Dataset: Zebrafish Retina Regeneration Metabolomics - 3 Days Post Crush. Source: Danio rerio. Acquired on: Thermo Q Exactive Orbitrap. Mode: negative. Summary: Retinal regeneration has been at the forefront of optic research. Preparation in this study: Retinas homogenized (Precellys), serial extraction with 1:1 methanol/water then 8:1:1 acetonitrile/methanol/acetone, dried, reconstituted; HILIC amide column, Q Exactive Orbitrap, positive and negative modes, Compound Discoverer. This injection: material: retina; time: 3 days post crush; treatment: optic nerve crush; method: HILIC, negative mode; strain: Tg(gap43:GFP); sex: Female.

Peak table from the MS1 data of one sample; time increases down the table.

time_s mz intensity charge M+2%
460 208.962 3.2e5 - -
460 402.036 2.9e5 - -
460 402.045 2.2e5 - -
460 352.891 1.9e5 - -
460 272.878 1.6e5 - -
460 451.050 1.3e5 - -
460 574.936 1.1e5 - -
461 322.045 5.5e5 1 -
461 255.913 2.2e5 - -
461 256.911 1.4e5 - -
461 434.865 1.2e5 - -
461 366.975 1.2e5 - -
461 315.880 1.1e5 - -
462 314.881 8.2e5 - -
462 236.903 6.3e5 - -
462 275.873 4.7e5 1 -
462 236.024 4.5e5 - -
462 352.850 4.3e5 1 -
462 332.891 1.5e5 - -
462 268.930 1.4e5 - -
462 420.022 1.3e5 - -
462 374.848 1.1e5 - -
463 272.925 2.3e5 - -
463 218.852 2.0e5 - -
463 341.026 2.0e5 - -
463 274.105 1.7e5 - -
463 336.017 1.3e5 - -
464 154.974 8.0e5 - -
464 416.967 4.9e5 - -
464 336.888 2.9e5 - -
464 300.121 1.2e5 - -
465 135.029 1.9e6 - -
465 230.007 3.9e5 - -
465 378.982 3.3e5 - -
465 301.034 3.3e5 - -
465 198.918 2.2e5 - -
465 342.990 1.9e5 - -
466 136.107 8.7e5 - -
466 203.067 8.5e5 1 -
466 233.078 5.8e5 - -
466 101.023 4.3e5 - -
466 568.130 3.8e5 1 -
466 260.089 3.1e5 - -
466 261.027 2.8e5 - -
468 406.077 1.1e6 1 -
468 319.044 3.4e5 - -
468 398.027 2.0e5 - -
469 665.217 1.5e6 1 7
469 300.050 4.4e5 1 -
469 337.001 4.2e5 - -
469 265.043 1.9e5 - -
471 763.194 1.2e6 1 8
471 725.238 1.0e6 1 8
471 219.062 9.3e5 1 6
471 189.051 9.0e5 1 -
471 925.247 1.9e5 1 -
471 883.153 1.5e5 - -
471 861.171 1.2e5 - -
472 227.031 1.2e5 - -
473 174.040 3.2e5 - -
473 173.009 2.7e5 - -
473 324.094 2.5e5 - -
473 171.029 2.1e5 - -
473 161.045 1.8e5 - -
473 354.062 1.4e5 - -
473 408.025 1.1e5 - -
474 209.030 9.7e5 - -
474 228.945 1.8e5 - -
474 267.073 1.7e5 - -
474 115.920 1.6e5 - -
474 290.946 1.5e5 - -
475 111.008 4.5e5 - -
475 175.946 4.4e5 - -
475 246.073 3.0e5 - -
475 205.035 1.7e5 - -
475 198.983 1.7e5 - -
476 252.925 1.4e6 - -
476 234.914 6.6e5 - -
476 214.859 4.0e5 - -
476 188.962 3.3e5 - -
476 176.943 2.9e5 - -
476 330.902 2.5e5 1 -
476 312.892 2.3e5 - -
476 253.924 1.8e5 - -
476 193.035 1.6e5 - -
476 270.935 1.3e5 - -
476 176.951 1.2e5 - -
476 173.020 1.2e5 - -
477 136.107 8.9e5 - -
477 298.932 1.2e5 - -
478 373.066 1.3e5 - -
479 207.014 9.2e5 - -
479 217.854 8.2e5 1 -
479 101.023 5.0e5 - -
479 91.029 2.4e5 - -
479 121.040 2.4e5 - -
479 294.030 1.9e5 - -
479 161.009 1.1e5 - -
480 195.906 1.5e6 1 -
480 133.033 4.9e5 - -
